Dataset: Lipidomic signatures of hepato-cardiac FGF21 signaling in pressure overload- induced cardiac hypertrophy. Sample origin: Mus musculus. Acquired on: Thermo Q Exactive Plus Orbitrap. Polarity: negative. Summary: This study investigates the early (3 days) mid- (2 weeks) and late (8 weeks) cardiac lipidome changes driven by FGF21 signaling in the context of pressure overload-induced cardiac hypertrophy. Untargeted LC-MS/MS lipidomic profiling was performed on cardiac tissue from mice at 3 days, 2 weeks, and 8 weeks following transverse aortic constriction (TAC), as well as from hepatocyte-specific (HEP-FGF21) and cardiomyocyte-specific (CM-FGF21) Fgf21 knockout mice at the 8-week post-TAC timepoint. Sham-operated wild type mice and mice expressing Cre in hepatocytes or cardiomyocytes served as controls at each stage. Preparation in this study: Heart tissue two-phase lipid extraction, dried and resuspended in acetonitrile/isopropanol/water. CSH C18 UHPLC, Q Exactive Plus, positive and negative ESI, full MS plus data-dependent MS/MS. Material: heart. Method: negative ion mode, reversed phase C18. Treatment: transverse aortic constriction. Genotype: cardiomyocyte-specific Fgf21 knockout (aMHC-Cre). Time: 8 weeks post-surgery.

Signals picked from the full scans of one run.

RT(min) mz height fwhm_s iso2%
16.51 159.9776 8.4e4 20 -
16.51 177.8879 7.1e4 14 -
16.51 397.2273 7.0e4 42 -
16.51 385.0115 6.3e4 51 -
16.51 467.0340 6.0e4 28 -
16.51 160.9727 5.8e4 13 -
16.52 159.8837 2.4e5 96 -
16.52 155.8858 2.3e5 106 -
16.52 220.8769 1.7e5 80 -
16.52 178.8873 1.4e5 15 -
16.52 235.9306 7.2e4 14 -
16.52 327.1916 7.1e4 27 -
16.52 187.0966 6.6e4 11 -
16.52 232.9296 6.5e4 94 -
16.52 595.0229 6.4e4 33 -
16.52 675.0476 6.2e4 12 -
16.53 158.8919 2.9e5 20 -
16.53 161.8883 7.3e4 15 -
16.54 268.9857 7.6e4 181 -
16.54 381.0201 7.0e4 21 -
16.54 661.0323 6.7e4 7 -
16.54 563.0163 6.0e4 18 -
16.55 230.9876 7.4e4 9 -
16.55 605.0443 6.2e4 17 -
16.56 747.6123 6.2e4 11 -
16.56 162.8873 6.1e4 13 -
16.58 843.5939 6.5e4 12 -
16.58 261.7753 6.5e4 9 -
16.58 417.0371 5.8e4 4 -
16.59 218.8773 1.1e5 16 -
16.59 255.0262 7.4e4 16 -
16.59 174.8870 5.8e4 13 -
16.60 611.0344 7.4e4 72 -
16.60 367.0041 7.2e4 23 -
16.60 208.9836 5.8e4 8 -
16.61 254.0057 6.1e4 18 -
16.62 169.0071 6.5e4 44 -
16.62 521.0445 6.3e4 13 -
16.62 164.9957 5.8e4 28 -
16.63 176.8584 3.1e5 29 -
16.63 279.1716 2.0e5 9 -
16.63 214.0979 1.0e5 13 -
16.63 194.8526 6.8e4 11 -
16.63 223.1083 6.2e4 13 -
16.65 243.0774 2.8e5 21 -
16.65 165.8362 1.5e5 9 -
16.65 581.5272 1.3e5 9 -
16.65 583.0400 7.6e4 361 -
16.65 175.0866 6.6e4 31 -
16.65 245.0038 6.0e4 7 -
16.65 275.1405 5.9e4 19 -
16.66 219.1133 1.9e5 105 -
16.66 387.0269 1.1e5 82 -
16.66 549.0379 7.4e4 66 -
16.66 629.0255 7.1e4 87 -
16.66 267.1354 6.2e4 5 -
16.67 353.0049 6.1e4 19 -
16.67 449.0239 5.8e4 19 -
16.67 207.0768 5.8e4 12 -
16.68 335.0341 6.0e4 17 -
16.70 655.0611 6.1e4 46 -
16.71 746.6148 1.6e5 12 -
16.71 174.8278 6.9e4 8 -
16.71 509.0246 6.6e4 58 -
16.71 693.0384 6.2e4 30 -
16.71 637.0330 5.8e4 12 -
16.72 230.9877 8.0e4 15 -
16.72 539.0351 6.0e4 113 -
16.74 335.8568 8.7e4 68 -
16.74 389.0061 8.3e4 219 -
16.74 307.0024 7.4e4 65 -
16.74 166.0498 7.0e4 9 -
16.74 332.9985 6.0e4 45 -
16.75 338.8581 7.7e4 60 -
16.75 657.0571 6.5e4 54 -
16.75 661.0323 5.9e4 12 -
16.76 839.6200 6.1e4 60 -
16.79 353.0246 9.6e4 165 -
16.79 517.0311 5.9e4 72 -
16.80 597.0189 6.2e4 36 -
16.81 230.9880 6.3e4 11 -
16.81 245.0040 6.3e4 7 -
16.81 557.0256 5.9e4 14 -
16.81 269.0021 5.9e4 62 -
16.84 212.9973 7.4e4 6 -
16.85 274.9961 6.6e4 95 -
16.85 483.0089 6.2e4 40 -
16.85 180.8894 6.1e4 71 -
16.85 271.0213 6.0e4 22 -
16.86 218.8772 8.8e4 5 -
16.86 175.8877 8.5e4 172 -
16.86 261.7753 7.0e4 48 -
16.86 453.0184 6.8e4 149 -
16.89 235.9306 7.0e4 51 -
16.89 449.0237 6.0e4 27 -
16.89 198.8636 6.0e4 13 -
16.90 746.6127 1.5e5 12 -
16.90 176.8866 9.4e4 76 -
16.91 236.9300 1.7e5 62 -
16.91 365.0248 8.4e4 91 -
16.91 319.0026 8.1e4 211 -
16.91 169.0071 5.9e4 13 -
16.92 234.9292 1.2e5 80 -
16.93 218.8767 9.7e4 5 -
16.93 363.0094 6.4e4 14 -
16.94 321.8146 6.0e4 7 -
16.96 162.8872 6.4e4 52 -
16.96 581.5272 6.1e4 16 -
16.97 212.9973 7.5e4 8 -
16.98 236.9790 5.8e4 20 -
16.99 273.0169 1.2e5 110 -
16.99 513.0194 6.3e4 15 -
17.00 158.8919 2.9e5 45 -
17.00 451.0393 8.6e4 169 -
17.00 238.9321 7.9e4 52 -
17.00 219.0045 7.5e4 93 -
17.00 575.0532 6.5e4 84 -
17.00 589.0321 6.3e4 38 -
17.00 174.8279 6.0e4 5 -
17.02 245.0042 7.0e4 24 -
17.02 467.0141 6.5e4 6 -
17.03 218.8773 9.4e4 7 -
17.03 161.8883 6.4e4 57 -
17.03 335.0141 6.3e4 100 -
17.05 509.0245 6.3e4 28 -
17.05 603.0480 6.0e4 20 -
17.05 307.1954 5.8e4 25 -
17.05 177.8879 5.8e4 55 -
17.06 429.0372 7.0e4 43 -
17.06 673.0519 6.7e4 35 -
17.07 218.8768 1.1e5 3 -
17.07 467.0340 6.0e4 66 -
17.07 230.1030 5.8e4 17 -
17.10 206.9879 7.6e4 73 -
17.10 206.9720 7.5e4 39 -
17.10 591.0479 6.1e4 46 -
17.11 461.0439 6.0e4 7 -
17.12 289.0119 9.3e4 126 -
17.12 365.0048 5.8e4 25 -
17.13 427.0212 6.0e4 19 -
17.14 218.8772 8.5e4 3 -
17.16 567.0281 6.7e4 11 -
17.18 218.8772 8.6e4 3 -
17.18 230.9879 6.0e4 13 -
17.19 433.0486 6.0e4 27 -
17.22 315.0078 7.6e4 144 -
17.25 437.0235 9.7e4 32 -
17.27 218.8772 1.1e5 5 -
17.27 164.9957 6.9e4 37 -
17.27 515.0520 5.8e4 37 -
17.28 367.0205 6.8e4 46 -
17.28 597.0561 6.7e4 10 -
17.28 160.8408 5.9e4 22 -
17.30 218.8773 1.1e5 8 -
17.30 245.0042 7.4e4 35 -
17.33 413.0262 6.8e4 54 -
17.36 461.0434 6.1e4 11 -
17.36 541.0509 5.9e4 34 -
17.37 657.0570 6.7e4 13 -
17.37 567.0284 5.8e4 47 -
17.41 329.0036 6.2e4 10 -
17.42 202.9930 7.7e4 241 -
17.43 483.0457 6.3e4 33 -
17.43 647.0533 5.8e4 46 -
17.45 251.0112 6.1e4 15 -
17.46 333.0186 8.8e4 139 -
17.46 230.9882 6.6e4 12 -
17.49 204.9887 1.0e5 213 -
17.49 535.0222 6.5e4 20 -
17.50 176.8584 3.0e5 100 -
17.50 557.0257 5.9e4 24 -
17.53 279.0064 6.3e4 41 -
17.54 212.9974 8.5e4 53 -
17.58 257.0053 8.8e4 116 -
17.58 230.9874 6.2e4 8 -
17.59 551.0335 7.4e4 364 -
17.59 385.0314 6.1e4 66 -
17.59 575.0533 6.1e4 28 -
17.61 199.8503 1.1e5 32 -
17.61 162.8379 6.1e4 46 -
17.62 435.0276 5.8e4 8 -
17.63 293.1798 2.2e5 106 -
17.63 553.0509 5.9e4 17 -
17.64 597.0187 5.8e4 26 -
17.64 225.9262 5.8e4 54 -
17.65 218.8774 9.3e4 13 -
17.65 230.9881 7.4e4 7 -
17.67 158.8919 2.4e5 7 -
17.67 295.1377 5.7e4 18 -
17.69 363.0097 6.3e4 6 -
17.75 223.0194 6.9e4 89 -
17.75 169.0071 6.3e4 70 -
17.75 413.0059 5.9e4 41 -
17.76 180.9908 5.9e4 6 -
17.77 321.0183 7.5e4 35 -
17.77 535.0225 5.8e4 8 -
17.77 222.8294 5.8e4 24 -
17.78 308.9982 7.4e4 163 -
17.78 517.0312 6.6e4 54 -
17.80 230.9880 7.4e4 6 -
